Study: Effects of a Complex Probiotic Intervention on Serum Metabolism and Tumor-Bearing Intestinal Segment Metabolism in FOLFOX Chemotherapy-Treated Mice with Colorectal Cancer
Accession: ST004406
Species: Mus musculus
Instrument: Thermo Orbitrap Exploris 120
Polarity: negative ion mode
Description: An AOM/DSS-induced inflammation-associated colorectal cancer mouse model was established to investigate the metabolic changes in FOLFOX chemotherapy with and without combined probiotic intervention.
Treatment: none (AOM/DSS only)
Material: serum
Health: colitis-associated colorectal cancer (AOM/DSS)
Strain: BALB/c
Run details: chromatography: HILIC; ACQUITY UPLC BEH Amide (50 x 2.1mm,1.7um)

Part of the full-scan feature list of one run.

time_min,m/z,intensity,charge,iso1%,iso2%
2.80,305.022,9.5e4,-,-,-
2.80,298.993,9.2e4,-,-,-
2.80,214.108,8.3e4,-,-,-
2.80,441.025,8.1e4,-,-,-
2.80,395.096,8.1e4,-,-,-
2.80,311.144,8.1e4,-,-,-
2.80,186.076,7.5e4,-,-,-
2.80,114.019,7.3e4,-,-,-
2.80,127.025,6.8e4,-,-,-
2.80,196.061,6.4e4,-,-,-
2.80,325.183,6.4e4,-,-,-
2.80,204.055,6.3e4,-,-,-
2.80,171.014,6.3e4,-,-,-
2.80,122.024,6.2e4,-,-,-
2.80,302.071,5.6e4,-,-,-
2.80,368.018,5.0e4,-,-,-
2.80,134.046,4.5e4,-,-,-
2.80,188.067,3.8e4,-,-,-
2.81,324.092,1.0e6,1,9,-
2.81,82.029,6.8e5,-,-,-
2.81,309.092,6.7e5,-,-,-
2.81,267.082,6.5e5,1,11,-
2.81,129.030,5.5e5,-,-,-
2.81,124.007,4.9e5,-,-,-
2.81,325.160,4.1e5,-,-,-
2.81,473.238,3.1e5,1,31,-
2.81,281.087,2.6e5,-,-,-
2.81,195.050,2.6e5,-,-,-
2.81,179.069,2.0e5,-,-,-
2.81,311.060,1.6e5,-,-,-
2.81,243.048,1.6e5,-,-,-
2.81,223.019,1.4e5,-,-,-
2.81,282.082,1.3e5,-,-,-
2.81,265.068,1.3e5,-,-,-
2.81,422.114,1.2e5,-,-,-
2.81,337.053,1.1e5,-,-,-
2.81,102.019,1.1e5,-,-,-
2.81,452.081,1.1e5,-,-,-
2.81,243.134,1.0e5,-,-,-
2.81,153.016,9.0e4,-,-,-
2.81,314.979,8.7e4,-,-,-
2.81,613.298,8.3e4,-,-,-
2.81,463.010,8.2e4,-,-,-
2.81,145.038,7.4e4,-,-,-
2.81,311.167,7.1e4,-,-,-
2.81,320.985,7.0e4,-,-,-
2.81,236.970,6.8e4,-,-,-
2.81,238.993,6.6e4,-,-,-
2.81,142.014,6.5e4,-,-,-
2.81,219.006,6.3e4,-,-,-
2.81,275.070,6.0e4,-,-,-
2.81,292.102,5.7e4,-,-,-
2.81,335.108,5.5e4,-,-,-
2.81,175.952,5.4e4,-,-,-
2.82,125.024,7.3e5,-,-,-
2.82,268.066,3.5e5,-,-,-
2.82,299.005,3.4e5,-,-,-
2.82,253.055,3.1e5,-,-,-
2.82,307.083,2.6e5,-,-,-
2.82,235.973,2.2e5,-,-,-
2.82,155.046,2.1e5,-,-,-
2.82,381.007,1.9e5,-,-,-
2.82,172.061,1.8e5,-,-,-
2.82,463.091,1.7e5,-,-,-
2.82,367.143,1.6e5,-,-,-
2.82,174.992,1.3e5,-,-,-
2.82,220.995,1.1e5,-,-,-
2.82,396.981,9.8e4,-,-,-
2.82,449.107,9.6e4,-,-,-
2.82,179.072,9.4e4,-,-,-
2.82,267.072,9.2e4,-,-,-
2.82,261.058,9.1e4,-,-,-
2.82,133.014,8.9e4,-,-,-
2.82,161.008,8.7e4,-,-,-
2.82,100.040,8.3e4,-,-,-
2.82,424.030,8.1e4,-,-,-
2.82,154.061,6.9e4,-,-,-
2.82,297.082,6.0e4,-,-,-
2.82,277.032,6.0e4,-,-,-
2.83,211.000,1.7e6,-,-,-
2.83,201.025,1.2e6,1,14,-
2.83,99.008,2.5e5,-,-,-
2.83,157.025,2.2e5,-,-,-
2.83,357.108,1.5e5,-,-,-
2.83,219.077,1.2e5,-,-,-
2.83,229.002,1.1e5,-,-,-
2.83,160.061,1.0e5,-,-,-
2.83,150.039,9.9e4,-,-,-
2.83,249.024,9.0e4,-,-,-
2.83,290.054,9.0e4,-,-,-
2.83,260.077,8.3e4,-,-,-
2.83,251.095,8.2e4,-,-,-
2.83,214.832,6.3e4,-,-,-
2.83,248.972,5.6e4,-,-,-
2.83,143.021,4.1e4,-,-,-
2.84,79.957,8.4e5,-,-,-
2.84,367.128,3.4e5,-,-,-
2.84,306.032,1.5e5,-,-,-
2.84,113.035,8.3e4,-,-,-
2.84,210.016,7.8e4,-,-,-
2.84,165.040,7.0e4,-,-,-
2.84,171.102,5.2e4,-,-,-
2.86,103.040,4.6e5,-,-,-
2.86,105.037,3.7e5,-,-,-
2.86,191.019,2.5e5,-,-,-
2.86,309.064,1.9e5,-,-,-
2.86,428.991,1.7e5,-,-,-
2.86,281.066,1.7e5,-,-,-
2.86,88.040,1.4e5,-,-,-
2.86,122.975,1.0e5,-,-,-
2.86,427.125,8.4e4,-,-,-
2.86,84.951,6.5e4,-,-,-
2.86,279.221,5.6e4,-,-,-
2.87,137.035,3.2e5,-,-,-
2.87,327.232,2.3e5,-,-,-
2.87,387.106,2.1e5,-,-,-
2.87,225.087,2.0e5,-,-,-
2.87,180.999,2.0e5,-,-,-
2.87,648.041,1.6e5,-,-,-
2.87,331.011,1.5e5,-,-,-
2.87,1059.041,1.4e5,-,-,-
2.87,364.091,1.2e5,-,-,-
2.87,202.071,1.0e5,-,-,-
2.87,293.048,8.6e4,-,-,-
2.87,271.091,7.1e4,-,-,-
2.87,233.056,6.5e4,-,-,-
2.87,90.009,5.7e4,-,-,-
2.87,194.038,5.3e4,-,-,-
2.88,624.064,1.8e6,-,-,-
2.88,286.059,9.7e5,1,8,-
2.88,999.106,9.0e5,-,-,-
2.88,303.232,7.4e5,-,-,-
2.88,235.081,7.0e5,-,-,-
2.88,403.101,6.0e5,-,-,-
2.88,278.980,6.0e5,-,-,-
2.88,521.032,5.6e5,-,-,-
2.88,501.045,5.4e5,-,-,-
2.88,751.074,5.3e5,-,-,-
2.88,771.058,4.3e5,-,-,-
2.88,896.074,3.8e5,-,-,-
2.88,537.003,3.7e5,-,-,-
2.88,646.046,3.2e5,-,-,-
2.88,787.031,3.2e5,-,-,-
2.88,554.156,3.0e5,-,-,-
2.88,662.016,2.4e5,-,-,-
2.88,474.108,1.6e5,-,-,-
2.88,381.083,1.4e5,-,-,-
2.88,898.070,1.3e5,-,-,-
2.88,106.980,1.2e5,-,-,-
2.88,245.059,1.2e5,-,-,-
2.88,239.060,7.3e4,-,-,-
2.88,285.270,7.1e4,-,-,-
2.89,492.118,1.1e6,1,20,-
2.89,281.995,5.7e5,-,-,-
2.89,555.153,4.7e5,1,28,-
2.89,411.982,4.0e5,-,-,-
2.89,491.122,3.1e5,-,-,-
2.89,346.988,3.0e5,-,-,-
2.89,199.072,2.2e5,-,-,-
2.89,266.018,2.0e5,-,-,-
2.89,683.997,1.7e5,-,-,-
2.89,934.026,1.5e5,-,-,-
2.89,809.013,1.4e5,-,-,-
2.89,435.295,1.3e5,-,-,-
2.89,80.965,7.7e4,-,-,-
2.89,307.263,5.0e4,-,-,-
2.90,125.006,1.6e6,-,-,-
2.90,125.024,1.2e6,1,7,-
2.90,125.004,9.0e5,-,-,-
2.90,286.977,8.5e5,-,-,-
2.90,332.078,8.3e5,1,13,-
2.90,484.132,5.1e5,1,18,-
2.90,116.928,3.2e5,-,-,-
2.90,272.999,3.2e5,-,-,-
2.90,433.973,2.3e5,-,-,-
2.90,75.008,1.9e5,-,-,-
2.90,425.109,1.5e5,-,-,-
2.90,166.017,1.4e5,-,-,-
2.90,81.953,1.4e5,-,-,-
2.90,464.107,9.2e4,-,-,-
2.90,173.081,9.0e4,-,-,-
2.90,212.033,7.4e4,-,-,-
2.90,188.055,5.6e4,-,-,-
2.90,117.055,4.5e4,-,-,-
2.91,95.013,1.8e6,-,-,-
2.91,181.028,1.3e6,-,-,-
2.91,83.013,7.6e5,-,-,-
2.91,73.029,5.7e5,-,-,-
2.91,206.010,5.0e5,-,-,-
2.91,211.038,3.9e5,-,-,-
2.91,173.056,3.6e5,-,-,-
2.91,115.040,2.8e5,-,-,-
2.91,99.045,2.5e5,-,-,-
2.91,103.003,2.5e5,-,-,-
2.91,321.066,2.4e5,-,-,-
2.91,261.046,2.4e5,-,-,-
2.91,283.067,2.0e5,-,-,-
2.91,514.101,2.0e5,-,-,-
2.91,221.983,1.8e5,-,-,-
2.91,203.022,1.8e5,-,-,-
